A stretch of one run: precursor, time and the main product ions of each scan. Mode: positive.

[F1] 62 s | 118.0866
96.0070;27.6|118.0857;100.0

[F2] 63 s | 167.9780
100.8865;15.6|123.1160;50.0|124.9691;42.6|125.0336;49.2|130.9869;63.9|148.9790;100.0|149.0918;30.3|151.0717;45.1|151.1011;32.0|167.9752;35.3

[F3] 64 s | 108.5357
90.9771;30.6|97.0284;88.7|97.9766;46.8|99.0143;100.0

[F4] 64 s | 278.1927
129.0668;91.3|154.0600;50.0|191.0903;82.7|193.0906;100.0|205.0975;84.5|219.0643;86.2|232.1170;68.9|234.1355;93.1|264.8623;100.0

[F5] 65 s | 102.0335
79.0205;63.1|88.0188;45.1|97.0291;100.0|100.0278;37.6

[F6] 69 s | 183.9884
100.9384;14.8|101.0243;11.7|141.9608;23.9|142.0525;16.8|142.9652;12.7|143.9626;13.7|148.9725;11.5|155.0658;12.5|156.1368;14.8|159.9686;100.0|161.0009;15.5|162.0089;16.5|165.0927;13.7|177.9813;13.2

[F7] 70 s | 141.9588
82.0292;100.0|102.0298;21.4|105.0682;58.6

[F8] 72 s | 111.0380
87.0015;61.3|99.0143;100.0|106.0465;54.9

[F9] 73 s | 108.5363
78.0000;38.8|90.9486;45.9|95.7909;26.8|97.5147;27.9|98.5136;100.0

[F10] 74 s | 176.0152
106.9904;34.8|113.0219;59.8|123.9623;52.7|128.9562;40.2|157.9683;19.6|158.0042;100.0|158.9618;49.1|176.0151;43.8

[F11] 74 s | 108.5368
89.5078;41.1|90.9467;40.3|97.5304;75.8|97.6011;10.5|98.5131;100.0

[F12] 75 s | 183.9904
97.9688;69.7|125.0336;33.7|125.9622;28.0|125.9890;49.7|132.9714;34.3|139.0781;36.0|141.9574;66.3|143.9567;24.6|148.9752;25.7|155.0733;45.7|159.9680;100.0|160.9732;33.2|162.9719;41.7|177.9819;24.0

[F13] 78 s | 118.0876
118.0689;29.8|118.0888;100.0

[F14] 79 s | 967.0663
201.1057;31.9|229.9203;48.8|343.9253;23.1|370.9855;24.4|381.1862;41.3|471.9648;31.9|558.0528;32.5|626.9594;32.5|635.1093;24.4|657.9712;29.4|705.5148;21.9|774.0077;29.4|907.0084;31.2|922.0153;100.0

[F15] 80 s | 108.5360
87.1890;8.0|97.5108;31.0|97.9943;24.3|98.5130;100.0|100.2625;14.2|100.5394;12.0

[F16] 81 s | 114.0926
97.0637;29.0|102.0178;10.5|114.0922;100.0

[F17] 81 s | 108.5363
89.5078;42.7|96.6137;22.6|98.5116;100.0

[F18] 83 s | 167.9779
80.9418;45.9|89.0608;40.4|99.9542;60.5|131.9693;48.6|144.9555;36.7|146.9874;11.0|151.1011;35.8|167.9816;100.0

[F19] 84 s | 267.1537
93.0690;61.7|142.0431;98.6|143.8614;72.6|175.1154;49.3|184.1038;74.0|250.9346;100.0|252.1927;56.2|261.8973;43.8

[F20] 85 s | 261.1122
137.0948;10.3|200.0920;37.9|201.0154;15.5|208.1464;43.1|209.2463;85.4|226.1467;38.8|231.9806;12.1|237.0432;47.4|243.0522;31.9|245.1331;25.0|261.1099;100.0

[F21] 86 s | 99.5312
88.0217;100.0|88.0710;70.2

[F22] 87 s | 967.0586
247.9362;32.0|381.8152;35.9|495.9459;40.6|496.6678;29.7|504.7816;26.6|514.8043;51.6|565.9654;38.3|579.0840;37.5|714.5569;38.3|807.7789;36.7|863.8644;31.2|864.3846;39.1|922.0030;100.0|923.0270;32.0

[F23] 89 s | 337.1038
199.0669;30.7|216.8864;13.9|296.9206;17.3|310.0697;22.5|313.8759;17.7|337.1011;100.0

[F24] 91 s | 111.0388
77.9947;45.2|87.0015;38.5|88.0207;32.6|96.0070;35.5|97.0323;43.0|99.0143;100.0

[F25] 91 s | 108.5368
86.0050;86.7|87.0053;100.0|98.8699;30.7

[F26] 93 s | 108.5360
97.5137;52.1|98.5155;100.0|98.5756;5.0

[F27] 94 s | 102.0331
79.0171;40.6|88.0206;100.0|88.0355;29.7|97.0260;35.8

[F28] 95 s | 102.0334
88.0225;57.6|91.0244;57.6|97.0277;100.0|98.0552;34.7

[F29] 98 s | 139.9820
85.9607;34.0|86.0197;8.3|102.9717;29.5|116.9633;35.3|121.0249;21.8|139.9830;100.0

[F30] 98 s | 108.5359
87.0034;51.5|96.0069;47.7|98.2581;14.6|98.5123;100.0|98.7336;16.1|100.1430;30.8

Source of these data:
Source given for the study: Homo sapiens
MS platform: maXis
Study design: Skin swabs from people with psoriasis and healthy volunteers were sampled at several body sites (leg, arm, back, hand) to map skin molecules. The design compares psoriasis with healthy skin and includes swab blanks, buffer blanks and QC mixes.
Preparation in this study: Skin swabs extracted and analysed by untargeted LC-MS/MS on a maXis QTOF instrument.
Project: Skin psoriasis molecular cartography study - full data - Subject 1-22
